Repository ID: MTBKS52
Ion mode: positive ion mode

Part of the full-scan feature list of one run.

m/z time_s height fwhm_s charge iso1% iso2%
566.561 980 3.4e1 4 - - -
638.652 980 3.2e1 7 - - -
623.622 980 2.6e1 3 - - -
553.537 980 2.0e1 4 - - -
658.645 980 1.9e1 6 - - -
547.509 980 1.3e1 4 - - -
142.991 980 1.3e1 7 - - -
147.934 980 7.1e0 5 - - -
490.444 980 6.1e0 4 - - -
182.193 981 2.8e1 7 - - -
664.685 981 2.6e1 5 - - -
565.559 981 2.6e1 7 - - -
658.605 981 2.5e1 4 - - -
633.613 981 2.0e1 3 - - -
484.494 981 1.7e1 6 - - -
745.669 981 9.1e0 4 - - -
605.571 981 2.9e1 9 - - -
525.514 981 1.9e1 5 - - -
149.936 981 1.2e1 4 - - -
527.522 981 9.1e0 3 - - -
564.559 982 3.3e1 6 - - -
586.517 982 1.9e1 4 - - -
584.608 982 1.5e1 6 - - -
579.559 982 2.6e1 9 - - -
559.505 982 1.4e1 3 - - -
528.466 982 8.1e0 3 - - -
618.595 983 3.5e1 4 - - -
567.565 983 2.9e1 6 - - -
619.602 983 2.6e1 7 - - -
660.633 983 2.2e1 4 - - -
609.628 983 2.1e1 6 - - -
284.919 983 1.7e1 3 - - -
697.648 983 1.2e1 5 - - -
592.582 983 3.9e1 4 - - -
674.653 983 2.5e1 3 - - -
577.558 983 2.0e1 4 - - -
599.536 983 1.6e1 4 - - -
112.515 983 9.1e0 5 - - -
331.209 983 8.1e0 3 - - -
243.888 984 2.7e1 4 - - -
562.533 984 2.7e1 5 - - -
141.995 984 1.1e1 5 - - -
504.448 984 5.1e0 5 - - -
581.578 984 3.2e1 6 - - -
182.195 984 2.9e1 11 - - -
536.526 984 2.5e1 7 - - -
406.331 984 2.5e1 4 - - -
535.496 984 2.0e1 7 - - -
638.235 984 2.0e1 2 - - -
413.279 984 1.5e1 7 - - -
537.522 984 1.4e1 9 - - -
149.026 985 1.3e1 6 - - -
105.955 985 1.3e1 6 - - -
588.553 985 2.3e1 3 - - -
625.223 985 1.6e1 4 - - -
582.599 986 3.9e1 10 - - -
604.586 986 3.7e1 6 - - -
612.187 986 2.9e1 6 - - -
103.958 986 2.8e1 39 - - -
596.626 986 2.7e1 7 - - -
591.571 986 2.7e1 4 - - -
657.615 986 1.6e1 12 - - -
701.665 986 1.4e1 5 - - -
173.084 986 7.1e0 5 - - -
636.652 986 3.3e1 6 - - -
223.992 986 1.6e1 3 - - -
157.083 986 1.3e1 5 - - -
542.565 986 1.1e1 2 - - -
625.640 986 1.1e1 3 - - -
139.990 987 3.2e1 3 - - -
664.665 987 2.9e1 12 - - -
602.560 987 2.7e1 4 - - -
140.997 987 2.3e1 8 - - -
556.581 987 1.8e1 5 - - -
626.198 987 1.3e1 3 - - -
597.638 987 1.3e1 6 - - -
331.222 987 6.4e0 5 - - -
564.559 987 3.2e1 4 - - -
635.627 987 2.5e1 4 - - -
640.203 987 1.8e1 2 - - -
601.551 987 1.6e1 6 - - -
666.700 987 1.5e1 4 - - -
171.151 987 1.2e1 5 - - -
250.174 987 1.2e1 4 - - -
143.001 987 1.1e1 4 - - -
672.637 988 2.4e1 4 - - -
728.658 988 1.0e1 4 - - -
608.610 988 3.7e1 10 - - -
593.587 988 2.5e1 3 - - -
228.203 988 9.1e0 7 - - -
632.613 989 3.1e1 7 - - -
526.527 989 2.0e1 3 - - -
546.500 989 1.8e1 7 - - -
655.594 989 1.4e1 5 - - -
624.641 989 3.4e1 6 - - -
734.694 989 1.4e1 5 - - -
611.185 990 2.5e1 4 - - -
595.590 990 2.5e1 6 - - -
563.534 990 2.4e1 6 - - -
147.935 990 1.4e1 4 - - -
592.573 990 3.5e1 5 - - -
558.484 990 7.7e0 2 - - -
185.119 990 7.3e0 6 - - -
536.513 991 2.1e1 7 - - -
284.912 991 1.5e1 4 - - -
245.887 991 1.2e1 7 - - -
102.131 991 3.8e1 6 - - -
602.552 991 2.9e1 5 - - -
524.529 991 2.1e1 3 - - -
758.244 991 1.2e1 5 - - -
596.601 992 3.5e1 4 - - -
662.668 992 3.3e1 5 - - -
593.579 992 2.8e1 4 - - -
102.088 992 1.8e1 7 - - -
554.579 992 3.0e1 6 - - -
674.650 992 2.2e1 4 - - -
619.583 992 2.2e1 3 - - -
675.636 992 1.7e1 4 - - -
709.647 992 1.4e1 3 - - -
355.280 992 1.1e1 5 - - -
636.638 993 3.3e1 6 - - -
590.563 993 2.9e1 3 - - -
141.000 993 2.2e1 4 - - -
702.668 993 2.4e1 4 - - -
505.454 993 1.5e1 8 - - -
182.970 993 1.0e1 3 - - -
677.585 993 5.4e0 4 - - -
664.488 993 4.5e0 5 - - -
578.571 994 3.5e1 13 - - -
564.555 994 3.4e1 3 - - -
565.554 994 2.8e1 7 - - -
443.339 994 1.6e1 4 - - -
149.935 994 1.2e1 7 - - -
467.436 994 6.4e0 5 - - -
605.580 995 2.7e1 11 - - -
633.616 995 2.1e1 6 - - -
512.530 995 1.7e1 9 - - -
639.643 995 1.6e1 5 - - -
136.024 995 1.2e1 9 - - -
593.594 995 2.3e1 4 - - -
549.516 995 2.1e1 4 - - -
170.100 995 1.8e1 6 - - -
508.491 995 1.7e1 6 - - -
171.151 995 1.1e1 11 - - -
612.169 995 9.1e0 4 - - -
331.220 995 9.1e0 6 - - -
620.620 996 3.7e1 8 - - -
670.621 996 2.5e1 5 - - -
578.562 996 3.3e1 5 - - -
637.662 996 2.2e1 5 - - -
184.984 996 1.7e1 3 - - -
651.664 996 1.5e1 7 - - -
129.992 996 1.5e1 5 - - -
105.962 996 1.0e1 6 - - -
554.569 997 2.6e1 4 - - -
683.636 997 9.8e0 4 - - -
596.595 997 2.7e1 5 - - -
674.663 997 2.0e1 4 - - -
215.127 997 1.9e1 4 - - -
583.603 997 1.4e1 7 - - -
526.441 997 1.2e1 7 - - -
545.487 997 1.1e1 4 - - -
559.497 998 1.1e1 4 - - -
542.583 999 1.3e1 6 - - -
667.710 999 1.1e1 4 - - -
533.492 999 9.4e0 5 - - -
517.470 999 9.1e0 4 - - -
594.601 999 3.5e1 4 - - -
617.579 999 2.8e1 5 - - -
112.086 1000 1.4e1 13 - - -
644.600 1000 2.9e1 10 1 65 -
604.591 1000 2.8e1 5 - - -
511.502 1000 1.6e1 6 - - -
521.495 1000 1.3e1 7 - - -
681.676 1000 1.0e1 5 - - -
648.645 1001 3.3e1 10 - - -
564.556 1001 2.8e1 4 - - -
570.473 1001 1.9e1 4 - - -
658.632 1001 2.4e1 5 - - -
273.166 1002 2.2e1 5 - - -
643.604 1002 2.0e1 5 - - -
661.636 1002 2.0e1 7 - - -
526.539 1002 1.7e1 3 - - -
217.104 1002 1.5e1 3 - - -
680.622 1002 1.4e1 6 - - -
157.087 1002 1.3e1 5 - - -
143.966 1002 1.1e1 3 - - -
226.955 1002 8.9e0 2 - - -
647.626 1002 2.6e1 7 - - -
646.638 1002 2.4e1 12 - - -
682.633 1002 1.6e1 6 - - -
669.614 1002 1.4e1 4 - - -
149.934 1002 8.1e0 7 - - -
621.614 1003 2.8e1 3 - - -
666.661 1003 2.3e1 7 - - -
215.130 1003 2.3e1 4 - - -
585.526 1003 9.1e0 4 - - -
813.713 1003 7.1e0 5 - - -
676.687 1004 2.7e1 5 - - -
656.615 1004 2.5e1 6 - - -
